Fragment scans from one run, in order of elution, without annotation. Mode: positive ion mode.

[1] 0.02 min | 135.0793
mass: [68.0376, 79.0549, 81.0454, 83.0247, 84.0325, 93.0453, 94.0531, 95.0610, 109.0398, 135.0792]
y: [12, 10, 12, 36, 128, 999, 804, 16, 11, 646]

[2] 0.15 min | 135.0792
mass: [68.0377, 81.0454, 83.0246, 84.0325, 93.0453, 94.0531, 95.0610, 109.0399, 135.0792]
y: [19, 15, 44, 139, 999, 898, 14, 11, 671]

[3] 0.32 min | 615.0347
mass: [84.9603, 143.0015, 161.0120, 186.9909, 205.0020, 223.0125, 248.9915, 267.0022, 404.9975, 423.0077]
y: [202, 463, 672, 183, 472, 449, 246, 370, 292, 999]

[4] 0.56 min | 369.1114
mass: [56.9656, 176.0381, 178.0539, 183.0326, 194.0485, 196.0643, 201.0433, 222.0435, 240.0540, 369.1120]
y: [733, 148, 502, 65, 99, 462, 91, 917, 999, 923]

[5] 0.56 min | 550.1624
mass: [120.0810, 176.0156, 180.0880, 192.0104, 220.0054, 222.0209, 238.0160, 339.0787, 367.0732, 385.0844]
y: [262, 487, 110, 139, 93, 170, 368, 148, 151, 999]

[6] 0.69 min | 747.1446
mass: [135.0437, 163.0388, 237.0067, 255.0164, 273.0270, 393.0517, 411.0608, 429.0675, 729.1266, 747.1442]
y: [153, 999, 355, 362, 358, 216, 211, 307, 151, 665]

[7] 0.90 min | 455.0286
mass: [135.0446, 145.0289, 163.0394, 164.0428, 234.9687, 252.9796, 276.9783, 330.9906, 363.0166, 409.0222]
y: [116, 112, 999, 44, 113, 210, 51, 49, 50, 233]

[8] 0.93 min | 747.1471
mass: [161.0126, 163.0396, 189.0080, 237.0077, 255.0183, 273.0293, 393.0508, 411.0597, 429.0710, 747.1456]
y: [129, 999, 122, 525, 515, 492, 156, 211, 356, 840]

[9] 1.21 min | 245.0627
mass: [56.9656, 86.0970, 117.0338, 143.0016, 145.0283, 161.0121, 177.0546, 187.0278, 203.0227, 231.0165]
y: [124, 312, 131, 91, 500, 97, 999, 108, 82, 213]

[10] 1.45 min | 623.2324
mass: [58.0459, 132.8492, 205.0475, 234.0851, 270.1640, 381.1168, 395.1294, 461.1765, 600.0170, 623.2282]
y: [42, 51, 197, 242, 60, 147, 80, 183, 57, 999]

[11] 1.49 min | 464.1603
mass: [103.0550, 131.0497, 163.0759]
y: [105, 999, 507]

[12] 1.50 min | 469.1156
mass: [74.0973, 103.0550, 131.0497, 140.0687, 144.9936, 163.0759, 185.0426, 185.0582, 307.0462, 469.1156]
y: [33, 113, 787, 423, 75, 117, 119, 356, 453, 999]

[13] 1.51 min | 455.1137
mass: [84.9607, 177.0555, 236.0004, 237.0084, 335.0477, 353.0566, 368.0819, 386.0938, 414.0874, 432.0986]
y: [345, 399, 166, 173, 174, 202, 441, 375, 965, 999]

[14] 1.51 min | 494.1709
mass: [79.0550, 105.0706, 115.0549, 133.0653, 143.0500, 143.0607, 161.0602, 193.0866]
y: [15, 233, 29, 352, 10, 21, 999, 771]

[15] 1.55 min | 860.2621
mass: [81.0342, 91.0548, 119.0496, 124.0397, 147.0443, 157.0403, 175.0392, 207.0655, 351.1085, 369.1192]
y: [12, 37, 147, 105, 161, 12, 494, 999, 32, 43]

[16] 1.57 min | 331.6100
mass: [98.9760, 116.9866, 145.0287, 146.0320, 167.0704, 168.0737, 177.0549, 178.0581, 202.0485, 311.0835]
y: [117, 80, 86, 60, 999, 57, 135, 166, 75, 74]

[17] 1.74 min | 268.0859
mass: [56.9657, 74.9040, 106.8456, 108.9235, 171.0327, 189.0434, 209.0481, 227.0591, 245.0696, 263.0802]
y: [44, 19, 19, 19, 54, 175, 35, 454, 999, 733]

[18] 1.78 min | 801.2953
mass: [91.9697, 159.0415, 205.0471, 218.0563, 381.1165, 395.1334, 397.1270, 412.1482, 639.2429, 801.2933]
y: [50, 193, 210, 39, 100, 104, 50, 156, 199, 999]

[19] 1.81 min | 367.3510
mass: [90.9772, 95.0496, 100.1124, 101.1094, 101.1157, 126.1272, 131.0488, 322.2908, 331.1723, 367.3504]
y: [43, 39, 999, 44, 328, 34, 29, 35, 117, 760]

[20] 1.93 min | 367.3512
mass: [53.0396, 58.0660, 69.0706, 81.0341, 100.1126, 101.1159, 126.1281, 127.1313, 152.1156, 367.3513]
y: [16, 20, 24, 47, 999, 352, 30, 31, 16, 752]

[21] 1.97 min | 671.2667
mass: [165.1069, 189.0519, 190.0600, 246.1869, 398.4728, 410.7955, 429.1490, 444.1738, 507.4479, 671.2670]
y: [52, 721, 72, 48, 51, 55, 102, 233, 56, 999]

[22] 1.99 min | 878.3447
mass: [97.0290, 149.0237, 167.0342, 175.0391, 189.0912, 207.0653, 219.1016, 275.0912, 321.0968, 339.1074]
y: [739, 92, 553, 411, 105, 999, 523, 175, 290, 112]

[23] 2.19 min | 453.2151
mass: [98.0968, 144.9582, 162.9687, 185.9609, 187.9767, 199.9766, 217.9878, 287.9932, 398.3419, 399.3451]
y: [63, 163, 126, 59, 62, 91, 74, 90, 999, 122]

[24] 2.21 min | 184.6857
mass: [84.9604, 100.1126, 102.9707, 114.9566, 116.9724, 117.9801, 120.9809, 132.9669, 143.9967, 162.0073]
y: [999, 175, 253, 90, 263, 460, 96, 118, 132, 185]

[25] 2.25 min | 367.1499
mass: [87.9590, 100.1125, 101.1159, 340.1247, 367.1497]
y: [48, 255, 70, 46, 999]

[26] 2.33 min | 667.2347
mass: [91.9699, 113.1203, 291.9634, 308.9741, 323.1383, 440.1445, 531.1241, 532.7160, 624.0197, 667.2338]
y: [112, 47, 50, 51, 53, 243, 54, 49, 53, 999]

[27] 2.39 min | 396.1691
mass: [135.0804, 136.0839, 180.0617, 189.0670, 208.0754, 209.1170, 210.1204, 211.1233, 217.0803, 396.1692]
y: [999, 423, 359, 178, 781, 543, 683, 680, 184, 629]

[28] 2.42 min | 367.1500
mass: [50.9198, 79.0676, 87.1172, 100.1122, 101.1156, 130.0742, 188.8097, 367.1482]
y: [33, 36, 35, 114, 36, 35, 36, 999]

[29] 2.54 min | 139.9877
mass: [56.9654, 57.9355, 67.8844, 74.0970, 80.9953, 98.9842, 111.9684, 114.0890, 116.9720]
y: [60, 40, 16, 999, 16, 16, 22, 153, 206]

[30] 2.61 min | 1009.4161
mass: [98.0413, 389.1525, 434.1801, 509.3784, 554.2336, 570.2285, 582.8963, 598.2271, 795.7513, 1009.4169]
y: [64, 66, 168, 84, 67, 79, 79, 160, 71, 999]

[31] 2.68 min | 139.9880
mass: [56.9656, 57.9356, 74.0972, 111.9684, 114.0890, 116.9721]
y: [49, 39, 999, 17, 119, 190]

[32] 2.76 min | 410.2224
mass: [56.9658, 217.0756, 229.0753, 247.0858, 258.0790, 276.0871, 333.1733, 351.1847, 369.1956, 387.2063]
y: [31, 51, 452, 502, 38, 32, 147, 279, 623, 999]

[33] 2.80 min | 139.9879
mass: [56.9657, 57.9355, 74.0971, 98.9846, 111.9685, 114.0891, 116.9721, 129.9789]
y: [43, 37, 999, 11, 12, 156, 193, 11]

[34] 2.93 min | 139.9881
mass: [56.9657, 57.9358, 74.0972, 98.0719, 98.9848, 114.0893, 116.9722, 129.9792, 139.9879]
y: [50, 39, 999, 13, 14, 131, 227, 11, 10]

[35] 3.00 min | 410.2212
mass: [59.0290, 93.0340, 229.0738, 247.0844, 258.0768, 333.1717, 351.1836, 369.1955, 387.2058, 391.8625]
y: [55, 65, 321, 486, 102, 185, 258, 624, 999, 75]

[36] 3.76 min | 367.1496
mass: [56.9907, 100.1128, 198.0218, 285.9224, 367.1496]
y: [19, 20, 19, 21, 999]

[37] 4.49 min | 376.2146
mass: [71.0006, 167.1097, 315.1693, 317.1777, 335.1879, 353.1972]
y: [59, 64, 56, 220, 999, 346]

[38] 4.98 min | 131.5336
mass: [57.9357, 62.9299, 78.9995, 86.0971, 88.0049, 97.0101, 106.0153, 111.0206, 115.9644, 116.9724]
y: [21, 16, 28, 49, 754, 999, 110, 48, 214, 82]

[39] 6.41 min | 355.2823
mass: [76.0445, 93.1281, 117.8471, 122.1452, 215.1997, 218.8683, 308.8995, 331.9162, 355.2824]
y: [42, 48, 53, 46, 49, 103, 149, 50, 999]

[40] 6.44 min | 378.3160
mass: [81.8843, 89.0605, 151.0967, 335.1858, 378.3159]
y: [55, 220, 203, 67, 999]

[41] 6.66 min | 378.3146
mass: [62.5705, 68.7981, 89.0600, 93.3297, 127.2847, 151.0966, 193.5448, 378.3154]
y: [46, 45, 148, 52, 45, 104, 58, 999]

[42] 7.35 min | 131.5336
mass: [62.9299, 73.0290, 85.0767, 86.0972, 88.0048, 97.0100, 106.0152, 115.9643, 116.9720, 121.9664]
y: [305, 42, 169, 46, 679, 999, 135, 249, 91, 266]

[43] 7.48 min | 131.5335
mass: [62.9298, 78.9994, 85.0765, 88.0047, 97.0099, 106.0151, 111.0208, 115.9642, 116.9722, 121.9662]
y: [127, 40, 66, 779, 999, 103, 38, 255, 83, 105]

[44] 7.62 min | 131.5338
mass: [62.9300, 78.9994, 85.0769, 88.0049, 91.0298, 97.0102, 106.0153, 115.9645, 116.9724, 121.9665]
y: [118, 33, 48, 731, 70, 999, 124, 229, 85, 87]

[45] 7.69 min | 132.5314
mass: [65.0270, 89.0027, 91.0299, 92.0377, 97.0102, 98.0079, 106.0533, 107.0130, 117.9601, 118.9678]
y: [127, 730, 143, 202, 99, 999, 89, 112, 194, 83]

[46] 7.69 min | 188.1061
mass: [64.9281, 65.0270, 106.0532, 107.0611, 121.9664, 123.9648, 123.9821, 147.0669, 147.0794, 165.0087]
y: [146, 209, 999, 294, 148, 470, 285, 246, 661, 884]

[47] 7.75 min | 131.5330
mass: [62.9297, 85.0765, 88.0045, 91.0294, 97.0097, 106.0149, 111.0201, 115.9640, 116.9719, 121.9660]
y: [88, 34, 728, 129, 999, 98, 59, 226, 77, 71]

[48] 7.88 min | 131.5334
mass: [62.9298, 85.0765, 88.0046, 91.0295, 97.0098, 106.0150, 111.0204, 115.9641, 116.9720, 121.9660]
y: [79, 43, 606, 321, 999, 135, 31, 221, 75, 88]

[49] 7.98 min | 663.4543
mass: [57.0708, 174.8847, 327.0420, 327.0772, 383.1400, 439.2032, 495.2665, 551.3272, 607.3893, 663.4541]
y: [249, 65, 86, 532, 466, 594, 999, 246, 440, 616]

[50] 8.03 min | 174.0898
mass: [52.0189, 65.0267, 92.0373, 106.0528, 107.0479, 111.0554, 132.0553, 133.0633, 147.0790, 174.0897]
y: [14, 124, 763, 154, 25, 38, 33, 559, 107, 999]

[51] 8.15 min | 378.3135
mass: [73.0284, 89.0598, 151.0960, 203.2605, 378.3136]
y: [38, 152, 127, 38, 999]

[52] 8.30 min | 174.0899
mass: [65.0268, 92.0374, 106.0528, 107.0480, 111.0554, 132.0555, 133.0634, 147.0791, 159.0662, 174.0899]
y: [105, 606, 133, 22, 29, 27, 543, 95, 16, 999]

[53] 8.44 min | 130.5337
mass: [72.9380, 77.9995, 87.0048, 90.9484, 96.0100, 99.0144, 100.0764, 110.0205, 112.9672, 113.9642]
y: [25, 46, 999, 14, 153, 16, 14, 11, 11, 270]

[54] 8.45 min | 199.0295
mass: [74.0971, 78.9976, 97.0080, 100.0760, 106.9923, 125.0026, 144.9657, 148.0185, 158.0027, 176.0133]
y: [77, 16, 164, 16, 153, 999, 22, 40, 192, 309]

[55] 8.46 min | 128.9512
mass: [70.9425, 77.0015, 85.0076, 86.0071, 87.9453, 94.0128, 95.0124, 111.9689, 112.1001, 123.9660]
y: [27, 28, 132, 999, 28, 52, 195, 254, 130, 32]

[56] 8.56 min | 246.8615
mass: [55.9352, 145.0057, 180.8882, 183.9241, 190.0635, 199.0639, 208.8828, 219.0903, 223.9188, 226.8934]
y: [57, 40, 89, 57, 152, 41, 126, 999, 78, 637]

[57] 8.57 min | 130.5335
mass: [71.9301, 72.9379, 77.9993, 87.0046, 89.9404, 90.9481, 96.0098, 107.9509, 113.9639, 125.9611]
y: [21, 32, 43, 999, 15, 20, 174, 21, 283, 40]

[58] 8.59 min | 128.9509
mass: [69.9348, 70.9425, 77.0017, 86.0070, 87.9451, 95.0122, 105.9555, 111.9687, 112.1000, 123.9659]
y: [100, 33, 34, 999, 47, 213, 48, 225, 65, 165]

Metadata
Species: Solanum tuberosum
Acquired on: Orbitrap
Study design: Potato tubers of several cultivars, mock-inoculated or inoculated with the fungus Colletotrichum coccodes, were profiled by untargeted LC-HRMS/MS. The study looks for constitutive and induced resistance-related metabolites linked to quantitative resistance to black dot.
Material: tuber skin (periderm)
Extract: methanol with 1% acetic acid
Keywords: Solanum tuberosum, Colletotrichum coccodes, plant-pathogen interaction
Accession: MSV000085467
